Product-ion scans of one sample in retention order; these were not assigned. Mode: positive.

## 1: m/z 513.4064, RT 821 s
msms:
  98.965: 2
  121.065: 3
  127.076: 4
  136.067: 3
  140.058: 3
  155.038: 2
  163.074: 2
  163.196: 2
  181.053: 2
  198.985: 3
  220.036: 2
  231.041: 2
  238.135: 3
  244.222: 3
  251.050: 3
  268.824: 2
  283.279: 2
  284.296: 3
  298.932: 3
  299.155: 3
  303.119: 3
  304.030: 2
  315.292: 2
  328.123: 2
  342.165: 2
  342.739: 3
  343.216: 2
  382.331: 2
  419.217: 3
  426.813: 3
  470.219: 2
  498.449: 3
  509.816: 3
  511.291: 4
  511.354: 4
  513.406: 100

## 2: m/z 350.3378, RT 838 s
msms:
  86.069: 5
  105.073: 7
  107.088: 4
  108.051: 3
  112.072: 8
  119.081: 5
  120.090: 5
  121.100: 4
  125.094: 4
  129.954: 4
  134.076: 4
  138.094: 4
  140.110: 9
  152.048: 4
  167.071: 5
  172.001: 5
  175.151: 4
  178.060: 5
  179.144: 3
  189.118: 5
  201.164: 8
  258.107: 4
  259.197: 3
  264.159: 4
  269.226: 6
  271.199: 4
  277.090: 5
  278.903: 4
  284.294: 4
  305.238: 5
  319.926: 5
  320.317: 3
  332.320: 4
  347.947: 4
  348.322: 4
  350.338: 100

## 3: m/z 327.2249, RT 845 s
msms:
  115.961: 9
  116.970: 9
  118.971: 9
  119.983: 9
  126.967: 11
  133.974: 11
  135.081: 10
  141.994: 10
  148.081: 15
  148.122: 10
  156.949: 11
  161.105: 10
  176.092: 9
  182.063: 9
  194.869: 10
  196.871: 9
  204.857: 11
  209.129: 9
  215.067: 9
  215.886: 20
  220.869: 8
  222.855: 10
  234.900: 20
  235.886: 16
  238.882: 12
  240.877: 11
  243.888: 13
  251.908: 19
  263.894: 10
  267.129: 9
  271.134: 9
  281.892: 9
  292.000: 9
  325.163: 17
  325.214: 27
  327.226: 100

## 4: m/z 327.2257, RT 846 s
msms:
  114.900: 6
  115.963: 6
  124.091: 8
  126.968: 7
  130.927: 5
  135.118: 6
  158.961: 7
  159.111: 6
  162.901: 6
  165.111: 7
  166.096: 7
  171.077: 6
  185.058: 5
  186.217: 8
  188.876: 6
  190.956: 6
  192.874: 10
  199.979: 7
  202.861: 6
  210.883: 9
  219.885: 6
  220.871: 8
  222.868: 9
  223.868: 6
  233.900: 7
  237.252: 6
  239.102: 5
  239.163: 6
  245.870: 5
  245.892: 6
  246.014: 5
  246.901: 6
  256.261: 7
  284.219: 6
  325.210: 8
  327.226: 100

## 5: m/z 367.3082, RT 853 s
msms:
  109.101: 9
  132.990: 11
  135.113: 11
  144.136: 8
  146.093: 8
  149.060: 8
  173.103: 12
  174.107: 8
  175.057: 8
  177.053: 17
  178.158: 9
  183.181: 10
  184.167: 8
  184.980: 9
  186.116: 23
  187.122: 100
  188.125: 20
  188.149: 9
  189.120: 8
  199.122: 15
  201.032: 8
  212.130: 8
  235.148: 10
  245.099: 10
  275.233: 9
  285.223: 8
  301.212: 9
  303.154: 8
  303.216: 8
  323.169: 10
  325.208: 8
  327.192: 11
  327.223: 32
  349.325: 11
  352.276: 9
  367.310: 43

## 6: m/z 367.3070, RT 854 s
msms:
  110.089: 10
  121.104: 12
  128.104: 8
  134.094: 10
  145.029: 13
  145.104: 10
  149.094: 11
  154.988: 11
  159.117: 10
  173.107: 23
  178.052: 10
  183.189: 17
  186.111: 23
  187.013: 9
  187.122: 100
  188.124: 19
  200.108: 11
  207.145: 8
  211.028: 9
  212.167: 9
  219.061: 9
  254.083: 13
  283.992: 10
  306.200: 11
  319.084: 10
  321.182: 10
  324.321: 11
  327.227: 24
  328.159: 9
  328.224: 9
  331.336: 11
  339.283: 10
  349.322: 17
  352.291: 10
  365.189: 9
  367.305: 26

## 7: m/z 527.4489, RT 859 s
msms:
  105.071: 14
  115.060: 6
  128.149: 6
  148.120: 8
  151.150: 7
  160.073: 100
  161.076: 9
  174.986: 8
  177.099: 15
  179.037: 6
  179.138: 6
  207.028: 6
  213.089: 6
  213.147: 7
  219.132: 7
  221.069: 8
  225.125: 7
  227.030: 7
  229.058: 6
  231.066: 7
  236.236: 13
  240.000: 6
  250.084: 6
  270.273: 8
  281.078: 6
  286.308: 7
  287.062: 7
  287.169: 7
  294.092: 8
  311.296: 6
  359.137: 6
  388.383: 6
  391.158: 7
  393.205: 8
  510.424: 7
  527.446: 7

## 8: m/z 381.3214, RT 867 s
msms:
  116.985: 11
  127.076: 9
  131.073: 11
  141.070: 10
  142.998: 11
  149.133: 10
  172.101: 10
  174.117: 14
  175.109: 9
  186.114: 16
  187.121: 42
  187.179: 10
  188.122: 16
  189.008: 9
  191.102: 9
  192.812: 10
  197.156: 8
  200.116: 12
  208.071: 9
  211.029: 9
  212.133: 8
  213.139: 21
  214.150: 10
  227.047: 9
  240.164: 11
  263.110: 9
  290.254: 13
  298.164: 9
  317.234: 9
  334.139: 10
  335.248: 9
  339.326: 9
  366.302: 13
  367.307: 15
  379.303: 10
  381.324: 100

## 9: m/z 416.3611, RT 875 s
msms:
  46.961: 5
  107.055: 6
  111.047: 8
  123.083: 8
  124.085: 5
  138.057: 7
  143.084: 6
  150.068: 28
  151.074: 100
  152.079: 14
  153.084: 7
  159.111: 8
  162.066: 8
  163.087: 7
  164.084: 8
  165.094: 6
  176.095: 6
  177.096: 7
  187.114: 6
  191.103: 12
  192.120: 5
  205.114: 7
  250.736: 5
  253.197: 8
  275.152: 6
  291.176: 7
  306.176: 5
  329.108: 7
  369.342: 5
  382.771: 5
  383.764: 8
  400.305: 8
  400.356: 5
  414.823: 4
  416.363: 30

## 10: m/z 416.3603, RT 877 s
msms:
  122.073: 4
  123.081: 10
  124.089: 4
  127.036: 5
  135.077: 4
  150.066: 24
  151.074: 100
  152.081: 21
  164.081: 7
  165.081: 4
  177.092: 6
  187.122: 5
  191.105: 38
  205.121: 5
  416.362: 28

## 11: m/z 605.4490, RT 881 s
msms:
  92.886: 13
  174.059: 7
  177.159: 10
  181.126: 9
  187.144: 12
  189.161: 13
  256.208: 12
  262.224: 11
  279.133: 11
  281.129: 7
  325.210: 52
  326.204: 23
  327.228: 20
  328.253: 7
  334.950: 11
  352.934: 9
  376.011: 8
  442.964: 8
  445.238: 8
  447.371: 12
  529.418: 7
  534.374: 12
  547.308: 15
  585.460: 9
  602.219: 9
  602.585: 8
  603.421: 19
  605.446: 100

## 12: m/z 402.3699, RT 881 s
msms:
  99.117: 7
  105.072: 14
  107.083: 14
  109.100: 8
  110.066: 7
  119.081: 8
  121.100: 10
  128.112: 13
  133.099: 22
  135.116: 16
  137.132: 12
  140.104: 9
  147.118: 21
  149.133: 24
  163.145: 13
  165.160: 12
  173.134: 8
  175.150: 9
  176.161: 7
  201.162: 11
  203.176: 14
  215.176: 11
  219.211: 8
  229.194: 10
  250.218: 7
  257.225: 7
  272.193: 7
  273.251: 8
  275.310: 7
  292.272: 7
  308.288: 7
  369.350: 15
  370.351: 21
  384.365: 11
  400.346: 8
  402.368: 100

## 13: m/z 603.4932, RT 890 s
msms:
  105.072: 15
  158.153: 12
  219.174: 13
  277.154: 7
  305.256: 7
  321.238: 49
  322.250: 17
  345.269: 12
  392.017: 6
  457.039: 12
  501.354: 8
  533.383: 10
  550.439: 10
  599.258: 10
  601.416: 8
  601.484: 9
  603.488: 100

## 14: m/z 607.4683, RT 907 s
msms:
  142.994: 10
  161.129: 12
  172.075: 13
  185.072: 10
  200.140: 9
  247.240: 12
  276.189: 9
  325.212: 51
  326.212: 5
  331.144: 17
  414.451: 15
  424.142: 7
  435.222: 9
  472.293: 11
  584.356: 13
  598.529: 7
  604.452: 10
  605.424: 16
  605.504: 12
  607.464: 100

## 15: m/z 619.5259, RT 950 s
msms:
  116.927: 3
  126.026: 3
  152.997: 4
  158.013: 4
  176.981: 4
  186.015: 4
  193.056: 3
  209.015: 5
  209.082: 4
  213.036: 4
  229.063: 4
  247.272: 3
  267.317: 5
  268.104: 4
  319.815: 3
  321.242: 10
  323.254: 45
  324.264: 10
  325.266: 3
  335.163: 4
  337.173: 3
  338.152: 5
  339.158: 3
  353.168: 4
  365.158: 5
  401.461: 4
  447.265: 3
  579.749: 5
  588.820: 3
  591.191: 3
  608.963: 4
  615.357: 3
  616.363: 4
  617.301: 4
  617.505: 12
  619.523: 100

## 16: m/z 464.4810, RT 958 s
msms:
  113.139: 7
  146.994: 9
  170.196: 8
  182.196: 11
  183.064: 6
  199.029: 9
  203.025: 7
  209.134: 6
  211.030: 11
  213.012: 8
  266.807: 10
  287.128: 5
  298.358: 11
  310.338: 8
  310.366: 14
  348.291: 7
  348.380: 7
  375.239: 7
  376.395: 7
  393.291: 6
  395.406: 6
  447.473: 8
  464.479: 100

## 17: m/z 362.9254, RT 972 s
msms:
  90.978: 23
  137.107: 14
  144.979: 11
  151.112: 10
  158.965: 100
  159.991: 10
  175.114: 11
  182.900: 9
  184.884: 11
  186.917: 13
  188.117: 11
  202.094: 11
  205.138: 9
  221.122: 9
  226.950: 58
  226.980: 9
  227.028: 10
  227.055: 9
  227.957: 6
  238.143: 7
  244.125: 11
  268.056: 14
  270.031: 12
  278.135: 13
  281.111: 9
  294.232: 9
  303.243: 11
  304.102: 8
  319.179: 8
  322.155: 9
  323.155: 8
  346.210: 10
  347.172: 9
  360.366: 9
  361.211: 11
  361.313: 7

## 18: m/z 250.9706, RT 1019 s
msms:
  59.999: 8
  97.991: 6
  98.986: 7
  113.965: 7
  115.960: 100
  117.955: 7
  120.905: 7
  133.968: 38
  134.916: 7
  137.967: 13
  145.012: 9
  150.912: 7
  151.868: 7
  157.896: 10
  158.972: 8
  160.137: 7
  164.998: 8
  165.921: 7
  175.883: 7
  179.904: 7
  180.986: 8
  181.912: 10
  184.966: 7
  185.935: 8
  188.917: 7
  199.868: 7
  199.936: 9
  201.857: 7
  202.075: 7
  203.943: 13
  205.924: 9
  210.871: 7
  224.946: 8
  225.870: 10
  241.091: 8
  246.916: 9

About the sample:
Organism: Homo sapiens
Mass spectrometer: maXis
Study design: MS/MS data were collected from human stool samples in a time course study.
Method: maXis instrument, MS/MS
Material: stool
Title: Human Stool Study from Human Stool
Keywords: Human, Time Course, Stool
Repository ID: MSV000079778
